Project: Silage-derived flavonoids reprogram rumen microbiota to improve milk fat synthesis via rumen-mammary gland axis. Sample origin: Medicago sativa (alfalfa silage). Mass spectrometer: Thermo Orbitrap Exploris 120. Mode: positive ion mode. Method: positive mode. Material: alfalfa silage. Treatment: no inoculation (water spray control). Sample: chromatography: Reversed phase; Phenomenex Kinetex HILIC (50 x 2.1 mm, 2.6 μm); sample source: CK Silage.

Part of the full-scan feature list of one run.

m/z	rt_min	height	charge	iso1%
365.171	2.90	2.4e6	1	25
314.111	2.90	2.4e6	-	-
595.216	2.90	2.2e6	1	35
218.175	2.90	1.5e6	-	-
394.185	2.90	1.4e6	-	-
387.154	2.90	1.4e6	-	-
323.127	2.90	1.4e6	-	-
163.075	2.90	1.4e6	-	-
260.103	2.90	1.3e6	-	-
304.129	2.91	6.4e6	1	15
360.203	2.91	5.5e6	1	17
193.049	2.91	5.0e6	1	12
697.272	2.91	4.9e6	1	40
213.146	2.91	2.8e6	-	-
348.274	2.91	2.5e6	1	19
609.195	2.91	2.4e6	1	32
191.164	2.91	2.1e6	-	-
542.213	2.91	1.8e6	-	-
334.168	2.91	1.6e6	-	-
551.191	2.91	1.2e6	-	-
179.106	2.91	2.6e6	-	-
246.116	2.91	2.5e6	-	-
255.065	2.91	1.4e6	-	-
329.171	2.91	1.3e6	-	-
202.180	2.91	1.2e6	-	-
225.148	2.92	7.8e6	1	14
313.198	2.92	5.8e6	1	15
272.092	2.92	3.6e6	-	-
237.110	2.92	3.6e6	-	-
257.136	2.92	2.6e6	-	-
345.192	2.92	1.6e6	-	-
498.272	2.92	1.5e6	-	-
270.076	2.92	1.5e6	-	-
218.012	2.92	1.4e6	-	-
233.985	2.93	4.5e6	1	10
408.165	2.93	2.8e6	-	-
273.167	2.93	2.6e6	-	-
297.112	2.93	2.5e6	-	-
309.111	2.93	2.0e6	1	25
343.117	2.93	2.0e6	1	26
322.132	2.93	1.9e6	-	-
195.101	2.93	1.7e6	-	-
481.186	2.93	1.3e6	-	-
327.123	2.93	5.7e6	1	24
355.117	2.93	4.5e6	1	20
350.163	2.93	3.9e6	1	16
167.070	2.93	2.8e6	-	-
429.095	2.93	2.8e6	1	24
273.112	2.93	1.3e6	-	-
401.157	2.94	7.3e6	1	23
382.209	2.94	5.1e6	1	16
331.154	2.94	4.0e6	-	-
366.097	2.94	3.0e6	-	-
241.068	2.94	2.9e6	-	-
220.097	2.94	2.1e6	-	-
366.158	2.94	2.0e6	-	-
380.174	2.94	1.9e6	-	-
256.119	2.94	1.9e6	-	-
1035.225	2.94	1.3e6	1	54
410.203	2.94	1.2e6	-	-
355.223	2.95	6.6e6	1	17
373.233	2.95	4.9e6	1	23
367.198	2.95	4.6e6	1	16
625.226	2.95	4.4e6	1	34
577.205	2.95	2.1e6	1	37
362.163	2.95	1.6e6	-	-
291.170	2.95	1.4e6	-	-
269.173	2.95	1.4e6	-	-
236.113	2.95	1.3e6	-	-
379.150	2.95	2.6e6	-	-
247.130	2.95	2.4e6	-	-
459.245	2.95	2.2e6	1	32
567.221	2.95	1.3e6	-	-
271.096	2.95	1.3e6	-	-
248.131	2.96	3.9e6	-	-
459.163	2.96	2.5e6	1	22
639.206	2.96	2.3e6	1	32
120.081	2.96	2.0e6	-	-
1005.214	2.96	1.7e6	1	51
439.317	2.96	1.6e6	-	-
272.143	2.96	1.6e6	-	-
348.203	2.96	1.3e6	-	-
417.154	2.97	6.5e6	1	27
329.053	2.97	6.2e6	1	15
192.102	2.97	6.1e6	1	12
415.135	2.97	5.7e6	1	25
219.101	2.97	5.5e6	1	13
241.104	2.97	5.0e6	1	9
463.123	2.97	4.7e6	1	23
345.133	2.97	3.9e6	1	21
412.219	2.97	2.9e6	1	21
393.166	2.97	2.6e6	1	19
276.063	2.97	2.4e6	-	-
679.261	2.97	1.7e6	1	49
303.122	2.97	1.6e6	-	-
410.181	2.97	1.4e6	-	-
102.034	2.97	1.4e6	-	-
349.139	2.97	1.2e6	-	-
245.092	2.97	7.8e6	1	16
214.180	2.97	4.2e6	1	12
